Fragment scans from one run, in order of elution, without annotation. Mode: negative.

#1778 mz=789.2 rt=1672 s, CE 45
Strong [> 50 %]: m/z 789.2
Weak [≤ 15 %]: m/z 589.8 282.4 348.8 137.8 595.2 368.3 635.9 188.3 104.8 162.9 159.7 266.0 336.2 708.7 145.1 114.3 659.5 102.2 200.4 300.8 326.4

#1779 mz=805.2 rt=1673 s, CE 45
Strong [> 50 %]: m/z 805.2
Medium [15–50 %]: m/z 456.0 546.5 251.3 134.5 728.1 157.2 254.1 197.2 134.8 547.0 231.3 118.4

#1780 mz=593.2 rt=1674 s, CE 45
Strong [> 50 %]: m/z 593.2
Medium [15–50 %]: m/z 223.5 305.8 329.1 222.3 279.5 125.8 236.8

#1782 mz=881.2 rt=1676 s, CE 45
Strong [> 50 %]: m/z 881.2
Medium [15–50 %]: m/z 104.2 185.8 556.4 801.6 398.2 185.2 295.3 206.6 182.9 575.5 803.1 195.5 381.7 129.3 101.0 338.6 134.1

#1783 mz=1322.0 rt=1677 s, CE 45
Strong [> 50 %]: m/z 1322.0 1129.4 550.1 1061.6 464.9 503.7 193.7 565.3 625.3 172.2 1141.3 221.0 163.5 931.3 358.9 797.7 508.4 103.9

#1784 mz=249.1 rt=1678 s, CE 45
Strong [> 50 %]: m/z 249.1
Medium [15–50 %]: m/z 194.5 173.3 102.5 166.4 129.0 229.9 150.4 143.0 244.5

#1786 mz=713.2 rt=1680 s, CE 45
Strong [> 50 %]: m/z 713.2
Medium [15–50 %]: m/z 669.2 172.9 278.9
Weak [≤ 15 %]: m/z 265.2 196.6 171.5 137.2 285.1 167.6 101.7 107.7 130.8 440.7 594.5

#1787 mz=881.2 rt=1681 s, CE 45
Strong [> 50 %]: m/z 881.2
Medium [15–50 %]: m/z 750.4 399.0 483.9 375.0 480.5 167.8 182.6 175.7 119.3 364.6 255.6 182.4 146.3 562.5 378.3 410.3 305.4 122.0

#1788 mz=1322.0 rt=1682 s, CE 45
Strong [> 50 %]: m/z 1129.4 760.1 531.9 337.7 258.3 108.2 298.3 189.3 122.3 427.3 237.2 155.1 250.7 1205.8 287.6

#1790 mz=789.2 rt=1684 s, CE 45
Strong [> 50 %]: m/z 789.2
Weak [≤ 15 %]: m/z 196.4 603.4 261.1 216.7 134.1 117.2 122.7 153.1 116.2 141.8 787.5 133.0 172.1 102.6 142.1 695.6

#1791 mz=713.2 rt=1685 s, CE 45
Strong [> 50 %]: m/z 713.2 669.2
Medium [15–50 %]: m/z 503.0 125.8 231.5 165.2 123.1 148.1 338.9 122.5 131.4 108.5
Weak [≤ 15 %]: m/z 190.9 115.7

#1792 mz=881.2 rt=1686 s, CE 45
Strong [> 50 %]: m/z 881.2
Medium [15–50 %]: m/z 481.6 483.1 293.3 231.5 213.8 171.5 253.0 197.5 163.9 131.9

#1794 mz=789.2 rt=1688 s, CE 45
Strong [> 50 %]: m/z 789.2
Weak [≤ 15 %]: m/z 372.7 271.0 593.0 187.9 125.0 150.8 333.3 190.6 462.0 268.7 161.7 172.0 480.7 614.7 455.4

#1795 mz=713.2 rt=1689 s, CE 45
Strong [> 50 %]: m/z 713.2
Medium [15–50 %]: m/z 669.2 279.6 106.2 403.3 119.4 221.9 628.9
Weak [≤ 15 %]: m/z 150.4 598.8 131.0 136.7 274.1 679.7 100.5 151.7 158.4

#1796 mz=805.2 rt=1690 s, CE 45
Strong [> 50 %]: m/z 805.2
Medium [15–50 %]: m/z 621.6 129.4 168.9 113.7 309.2 321.2 224.5 549.0 125.5 103.5

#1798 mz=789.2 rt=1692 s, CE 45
Strong [> 50 %]: m/z 789.2
Weak [≤ 15 %]: m/z 336.1 196.6 491.2 236.3 565.2 613.1 131.0 339.0 344.6 612.5 223.4 235.5 173.7 440.9 122.6 620.0

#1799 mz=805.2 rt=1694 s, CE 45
Strong [> 50 %]: m/z 805.2
Medium [15–50 %]: m/z 306.1 308.3 116.1 752.8 132.5 623.6 125.6 623.5 148.8 146.0

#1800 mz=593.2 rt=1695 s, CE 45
Strong [> 50 %]: m/z 593.2
Medium [15–50 %]: m/z 156.9 344.8 144.3 503.4 150.6 123.0 177.4 157.4 214.4 436.4 261.3 225.6 272.1 392.1 392.1

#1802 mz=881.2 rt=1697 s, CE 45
Strong [> 50 %]: m/z 881.2
Medium [15–50 %]: m/z 141.3 150.9 293.4 271.5 110.3 478.2 228.9 116.1 433.7 388.2 366.5 322.6 132.0 220.6

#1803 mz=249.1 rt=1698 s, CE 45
Strong [> 50 %]: m/z 120.3 129.3 228.9 243.5 136.7 221.1 241.0 140.4 241.5 117.2 153.7

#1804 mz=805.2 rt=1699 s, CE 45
Strong [> 50 %]: m/z 805.2
Medium [15–50 %]: m/z 113.1 761.2 671.1 158.8 103.3 147.0 122.0 161.0 413.8 185.8 558.4 203.4 112.3 154.3 771.0 180.9

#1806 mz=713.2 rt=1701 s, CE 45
Strong [> 50 %]: m/z 713.2
Medium [15–50 %]: m/z 669.2 222.8 318.6 122.1 195.7 555.9 104.2 372.7 460.2 415.6 103.2 362.3 253.2 235.3 131.5 137.6

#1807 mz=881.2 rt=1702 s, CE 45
Strong [> 50 %]: m/z 881.2
Medium [15–50 %]: m/z 732.0 126.5 123.3 751.3 139.5 267.3 346.9 150.2 131.3 518.1 131.7 164.0 113.3 175.5 187.1 381.0 380.4 134.3 160.3 135.0 376.3 428.6 124.2 418.4

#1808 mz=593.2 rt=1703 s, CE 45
Strong [> 50 %]: m/z 593.2
Medium [15–50 %]: m/z 254.1 131.0 465.5 311.2 485.1 371.5 519.0 108.8 114.9 224.0 142.7 330.9 271.1 187.1 135.6 308.6 182.7 122.9 122.5 128.3 155.3 162.6
Weak [≤ 15 %]: m/z 112.1 496.5 113.8

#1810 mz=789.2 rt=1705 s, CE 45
Strong [> 50 %]: m/z 789.2
Weak [≤ 15 %]: m/z 115.3 574.7 112.2 515.9 604.3 306.7 330.9 169.7 196.6 127.0 591.5 478.0 180.8 160.5 207.5 212.5 211.6 751.5 100.1

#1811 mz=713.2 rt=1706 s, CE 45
Strong [> 50 %]: m/z 713.2
Medium [15–50 %]: m/z 669.2 507.4 460.2 236.3 219.7 152.5 545.6
Weak [≤ 15 %]: m/z 686.4 103.1 132.1 483.5 197.1 425.6 374.4 409.4

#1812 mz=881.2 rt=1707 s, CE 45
Strong [> 50 %]: m/z 881.2
Medium [15–50 %]: m/z 162.7 463.6 504.5 269.3 143.6 616.7 558.8 140.1 489.7 823.1 386.2 130.6 161.6 167.8 123.4 119.4 196.0 370.0 149.2 235.8 171.7 654.6 129.8 507.5 146.3 171.6 146.3

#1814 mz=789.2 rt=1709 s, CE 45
Strong [> 50 %]: m/z 789.2
Weak [≤ 15 %]: m/z 385.7 494.5 180.0 140.7 187.0 132.5 114.8 301.9 206.1 185.0 602.5 335.0 131.1 429.2 215.7 734.5 451.3 310.6 681.5 105.2 441.3 180.7 473.0 147.6 222.1

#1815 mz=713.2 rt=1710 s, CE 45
Strong [> 50 %]: m/z 713.2
Medium [15–50 %]: m/z 669.2 152.3 670.2
Weak [≤ 15 %]: m/z 269.6 270.6 270.9 150.9 440.5 541.1 334.3 139.5 259.3 449.8 558.6 155.4 605.4 112.2

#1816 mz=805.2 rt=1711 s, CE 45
Strong [> 50 %]: m/z 805.2
Medium [15–50 %]: m/z 150.8 701.3 126.0 111.0 311.7 222.9 208.4 310.6 171.5 254.8 233.6 771.9 389.2 101.9 588.0 124.8 180.4

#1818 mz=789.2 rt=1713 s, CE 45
Strong [> 50 %]: m/z 789.2
Weak [≤ 15 %]: m/z 703.9 221.5 177.0 125.8 131.5 372.4 524.3 350.2 319.4 205.7

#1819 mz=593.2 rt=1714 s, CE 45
Strong [> 50 %]: m/z 593.2
Medium [15–50 %]: m/z 489.2 526.8 230.4 486.0 201.2 329.1 116.9 172.0 128.3 153.4 262.8

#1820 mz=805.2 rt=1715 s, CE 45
Strong [> 50 %]: m/z 805.2
Medium [15–50 %]: m/z 175.1 128.0 114.4 250.3 258.6 379.4 257.2 490.0 378.6 218.8 741.3 108.6

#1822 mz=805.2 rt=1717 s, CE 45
Strong [> 50 %]: m/z 805.2
Medium [15–50 %]: m/z 735.0 186.3 679.9 532.1 412.7 463.2 483.9 737.6 494.2 772.4 132.6 204.3 117.2 449.3 240.8 124.2

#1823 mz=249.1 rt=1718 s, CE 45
Strong [> 50 %]: m/z 129.2 151.3 201.7 172.0 125.3 194.2 161.7

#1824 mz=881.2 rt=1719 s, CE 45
Strong [> 50 %]: m/z 881.2
Medium [15–50 %]: m/z 232.2 127.1 121.4 127.7 163.3 314.0 293.6 120.3 180.8 124.8 124.8 321.7

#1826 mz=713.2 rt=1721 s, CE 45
Strong [> 50 %]: m/z 713.2
Medium [15–50 %]: m/z 669.2 194.5 670.2 203.2 568.2 146.0 131.0 271.0
Weak [≤ 15 %]: m/z 104.3 408.6 150.4 116.0 371.4

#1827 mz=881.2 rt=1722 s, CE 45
Strong [> 50 %]: m/z 881.2
Medium [15–50 %]: m/z 407.7 837.9 251.0 138.9 290.3 258.9 454.6 195.2 254.9 114.4 282.6 554.9 113.9 200.2 211.1

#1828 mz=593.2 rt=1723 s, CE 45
Strong [> 50 %]: m/z 593.2
Medium [15–50 %]: m/z 160.4 309.0 320.8 130.9 125.0 106.7 157.5 265.1 219.4 178.3 214.6 164.4 202.8 111.5 560.8 180.8 122.7

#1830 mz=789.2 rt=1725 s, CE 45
Strong [> 50 %]: m/z 789.2
Weak [≤ 15 %]: m/z 594.4 385.0 137.2 323.1 546.9 265.0 126.9 185.7 363.0

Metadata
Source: Hevea pauciflora
MS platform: Thermo LTQ XL
Material: latex
Method: negative mode, reversed phase C18
Sample: sample source: Latex; chromatography: Reversed phase; CERI L-column3 C18 Metal-Free column (100 x 2mm, 2µm); species: H. pauciflora
Project: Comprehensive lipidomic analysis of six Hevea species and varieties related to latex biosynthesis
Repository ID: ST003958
